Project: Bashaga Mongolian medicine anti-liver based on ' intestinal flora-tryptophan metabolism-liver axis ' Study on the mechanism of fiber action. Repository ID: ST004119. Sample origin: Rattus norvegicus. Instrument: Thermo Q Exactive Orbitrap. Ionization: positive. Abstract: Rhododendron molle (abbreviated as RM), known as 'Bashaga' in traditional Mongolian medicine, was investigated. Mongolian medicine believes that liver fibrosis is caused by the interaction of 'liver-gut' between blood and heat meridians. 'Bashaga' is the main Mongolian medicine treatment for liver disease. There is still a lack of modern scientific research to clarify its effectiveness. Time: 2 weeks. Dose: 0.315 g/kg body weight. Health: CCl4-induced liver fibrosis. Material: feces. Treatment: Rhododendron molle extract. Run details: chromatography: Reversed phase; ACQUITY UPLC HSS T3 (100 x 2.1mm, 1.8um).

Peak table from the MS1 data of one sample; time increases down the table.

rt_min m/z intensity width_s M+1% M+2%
11.15 764.550 1.0e6 21 42 -
11.15 445.368 1.0e6 26 37 -
11.15 112.520 8.3e5 17 - -
11.15 401.341 8.1e5 19 - -
11.15 465.334 7.9e5 24 - -
11.15 936.682 7.8e5 6 - -
11.15 481.823 6.9e5 26 - -
11.15 468.845 4.6e5 13 90 -
11.15 287.273 3.6e5 30 - -
11.15 769.506 3.2e5 26 - -
11.15 670.363 2.9e5 32 - -
11.15 725.480 2.7e5 9 - -
11.15 301.289 2.6e5 24 - -
11.15 200.161 2.0e5 96 - -
11.19 461.362 2.4e6 6 49 -
11.19 443.352 2.4e6 11 34 -
11.19 720.524 9.3e5 19 42 -
11.19 446.831 5.9e5 6 - -
11.19 600.416 5.2e5 30 - -
11.19 374.224 3.1e5 15 - -
11.19 388.222 2.1e5 32 - -
11.19 103.095 2.1e5 15 - -
11.19 513.419 2.1e5 24 - -
11.22 457.823 1.7e6 11 61 -
11.22 892.655 1.4e6 9 - -
11.22 469.365 1.1e6 6 39 -
11.22 575.466 1.1e6 30 41 -
11.22 483.308 6.7e5 13 - -
11.22 414.303 6.6e5 15 - -
11.22 676.499 6.5e5 24 55 -
11.22 121.101 3.5e5 13 - -
11.22 426.233 2.3e5 22 - -
11.26 340.321 2.3e6 6 - -
11.26 421.310 2.0e6 11 37 -
11.26 435.810 1.6e6 9 41 -
11.26 462.310 1.6e6 6 - -
11.26 527.355 1.4e6 9 - -
11.26 423.326 8.4e5 9 - -
11.26 205.122 7.5e5 9 - -
11.26 415.357 7.4e5 9 - -
11.26 632.473 6.9e5 17 - -
11.26 675.479 4.9e5 13 - -
11.26 395.367 4.1e5 28 - -
11.26 588.447 3.9e5 17 53 -
11.26 407.331 2.8e5 9 - -
11.29 425.377 1.4e6 11 - -
11.29 443.388 9.7e5 11 - -
11.29 440.326 6.3e5 15 - -
11.29 513.355 5.8e5 11 - -
11.29 326.305 3.0e5 9 - -
11.29 232.980 2.8e5 30 - -
11.29 165.114 1.7e5 28 - -
11.33 569.477 2.0e6 9 - -
11.33 765.529 1.4e6 6 51 -
11.33 357.278 9.8e5 11 - -
11.33 367.336 4.8e5 17 - -
11.33 584.422 4.1e5 21 - -
11.33 169.122 3.7e5 11 - -
11.33 133.033 1.7e5 15 - -
11.33 385.292 1.7e5 24 - -
11.33 200.266 1.7e5 28 - -
11.37 413.341 2.2e6 11 25 -
11.37 364.320 2.1e6 6 - -
11.37 404.315 1.8e6 6 - -
11.37 721.505 1.5e6 9 36 -
11.37 431.352 1.4e6 22 34 -
11.37 453.334 1.1e6 34 - -
11.37 339.345 2.5e5 9 - -
11.37 557.445 2.4e5 32 - -
11.40 273.257 2.3e6 9 30 -
11.40 281.247 2.0e6 9 - -
11.40 253.252 1.4e6 9 - -
11.40 263.237 1.2e6 9 - -
11.40 677.479 1.1e6 9 42 -
11.40 130.154 7.9e5 60 - -
11.40 330.300 7.0e5 9 - -
11.40 385.346 2.8e5 15 - -
11.44 382.331 1.0e6 15 - -
11.44 633.453 9.5e5 9 - -
11.44 381.315 2.3e5 17 - -
11.44 270.300 2.0e5 11 - -
11.47 504.441 5.9e5 15 - -
11.47 317.957 2.4e5 26 - -
11.47 200.259 2.2e5 26 - -
11.47 301.162 1.7e5 11 - -
11.51 425.341 2.0e6 15 33 -
11.51 589.427 7.8e5 11 - -
11.51 379.336 4.8e5 11 - -
11.51 475.341 3.4e5 17 - -
11.51 529.370 2.9e5 26 - -
11.51 326.196 2.0e5 41 - -
11.51 384.238 1.7e5 21 - -
11.54 483.308 2.3e6 9 - -
11.54 496.421 2.2e6 11 29 -
11.54 661.407 2.1e6 9 42 -
11.54 445.331 1.7e6 11 - -
11.54 200.228 1.6e6 83 - -
11.54 429.337 1.5e6 11 - -
11.54 554.176 1.3e6 9 - -
11.54 501.376 9.6e5 9 - -
